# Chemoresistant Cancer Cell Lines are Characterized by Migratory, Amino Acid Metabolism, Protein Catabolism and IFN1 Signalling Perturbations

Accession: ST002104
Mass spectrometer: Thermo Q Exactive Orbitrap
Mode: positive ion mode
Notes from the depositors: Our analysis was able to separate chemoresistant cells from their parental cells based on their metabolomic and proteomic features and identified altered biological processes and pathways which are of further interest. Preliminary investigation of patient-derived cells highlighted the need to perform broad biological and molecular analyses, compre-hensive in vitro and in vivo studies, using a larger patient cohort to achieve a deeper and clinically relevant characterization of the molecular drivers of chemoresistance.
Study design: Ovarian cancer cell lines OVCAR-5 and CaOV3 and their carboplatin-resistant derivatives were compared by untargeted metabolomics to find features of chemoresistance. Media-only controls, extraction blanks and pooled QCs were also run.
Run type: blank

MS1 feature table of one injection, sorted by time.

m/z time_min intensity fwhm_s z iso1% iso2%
175.1192 11.51 5.7e5 17 - - -
160.9165 11.51 5.3e5 25 - - -
222.1487 11.51 3.9e5 7 - - -
106.9569 11.51 3.2e5 5 - - -
212.0619 11.54 9.6e5 10 - - -
236.0726 11.54 8.6e5 81 - - -
147.0288 11.54 8.2e5 26 - - -
212.1348 11.54 8.0e5 14 - - -
212.1223 11.54 7.6e5 17 - - -
235.8741 11.54 7.2e5 10 - - -
233.8766 11.54 6.6e5 8 - - -
209.1649 11.54 6.6e5 15 - - -
233.9602 11.54 5.6e5 7 - - -
314.0013 11.54 4.2e5 6 - - -
256.0589 11.56 8.5e5 15 - - -
150.1124 11.56 6.5e5 22 - - -
279.1591 11.57 6.4e5 23 - - -
242.7922 11.57 5.2e5 29 - - -
104.1070 11.57 4.6e5 12 - - -
129.9581 11.61 4.3e5 12 - - -
186.1240 11.62 7.8e5 45 - - -
272.2334 11.62 6.8e5 8 - - -
209.9147 11.62 4.7e5 5 - - -
105.9574 11.64 4.8e5 15 - - -
348.7730 11.65 5.2e5 4 - - -
123.9548 11.67 9.8e5 211 - - -
130.0496 11.67 5.4e5 21 - - -
315.1585 11.67 5.0e5 12 - - -
277.2291 11.67 5.0e5 12 - - -
145.8691 11.70 7.5e5 13 - - -
314.0008 11.71 5.5e5 8 - - -
212.1288 11.73 1.2e6 15 - - -
375.2389 11.73 6.7e5 84 - - -
511.6777 11.73 5.8e5 5 - - -
374.7489 11.73 4.2e5 12 - - -
113.0708 11.73 3.4e5 9 - - -
600.4055 11.76 7.4e5 20 - - -
97.9914 11.76 4.2e5 9 - - -
168.9462 11.76 3.6e5 7 - - -
217.0681 11.79 6.2e5 51 - - -
146.0813 11.79 5.5e5 5 - - -
225.1316 11.80 9.0e5 21 - - -
226.8884 11.80 4.3e5 12 - - -
151.0966 11.80 3.9e5 9 - - -
413.2886 11.82 8.4e5 49 - - -
235.8882 11.82 6.3e5 12 - - -
272.2334 11.82 5.5e5 15 - - -
209.9147 11.82 5.3e5 27 - - -
118.0825 11.82 5.2e5 35 - - -
103.9505 11.82 3.9e5 8 - - -
351.7523 11.83 8.6e5 4 - - -
147.0763 11.83 6.5e5 13 - - -
239.1391 11.83 5.0e5 15 - - -
100.1121 11.85 7.1e5 51 - - -
171.1489 11.85 5.2e5 45 - - -
92.0584 11.86 4.6e5 11 - - -
146.9642 11.88 9.9e5 13 - - -
212.0677 11.88 6.7e5 13 - - -
245.1859 11.88 6.4e5 69 - - -
103.9511 11.88 3.9e5 5 - - -
211.9130 11.89 6.3e5 24 - - -
172.1163 11.91 4.9e5 23 - - -
227.1874 11.92 6.9e5 11 - - -
105.9574 11.92 3.8e5 8 - - -
229.1814 11.94 8.7e5 42 - - -
462.3502 11.95 6.6e5 27 - - -
340.2169 11.95 6.5e5 7 - - -
102.1278 11.95 4.4e5 8 - - -
129.9576 11.97 3.8e5 12 - - -
113.0709 11.97 3.7e5 11 - - -
212.1227 11.98 8.8e5 7 - - -
233.9390 12.01 8.7e5 5 - - -
150.1124 12.01 5.3e5 42 - - -
139.0181 12.01 4.9e5 6 - - -
315.0435 12.01 4.4e5 10 - - -
130.0496 12.01 4.3e5 30 - - -
212.0328 12.03 5.7e5 33 - - -
147.0762 12.04 5.1e5 45 - - -
175.1193 12.04 4.6e5 13 - - -
266.8803 12.04 4.1e5 9 - - -
226.8881 12.04 4.0e5 8 - - -
113.0904 12.04 3.1e5 6 - - -
147.0035 12.06 8.3e5 15 - - -
212.1348 12.06 4.9e5 5 - - -
277.1988 12.06 3.8e5 6 - - -
232.1905 12.08 5.0e5 51 - - -
145.0120 12.08 3.5e5 6 - - -
223.0962 12.08 3.2e5 9 - - -
172.1164 12.09 4.4e5 10 - - -
456.3535 12.09 3.3e5 5 - - -
212.0681 12.11 4.0e5 7 - - -
235.0803 12.14 1.1e6 40 - - -
128.0708 12.14 6.8e5 42 - - -
331.8130 12.14 6.7e5 5 - - -
472.3763 12.14 5.8e5 19 - - -
120.0654 12.15 6.2e5 20 - - -
500.7132 12.15 6.0e5 36 - - -
113.0708 12.15 5.0e5 8 - - -
242.7925 12.15 4.0e5 7 - - -
239.1274 12.15 3.4e5 4 - - -
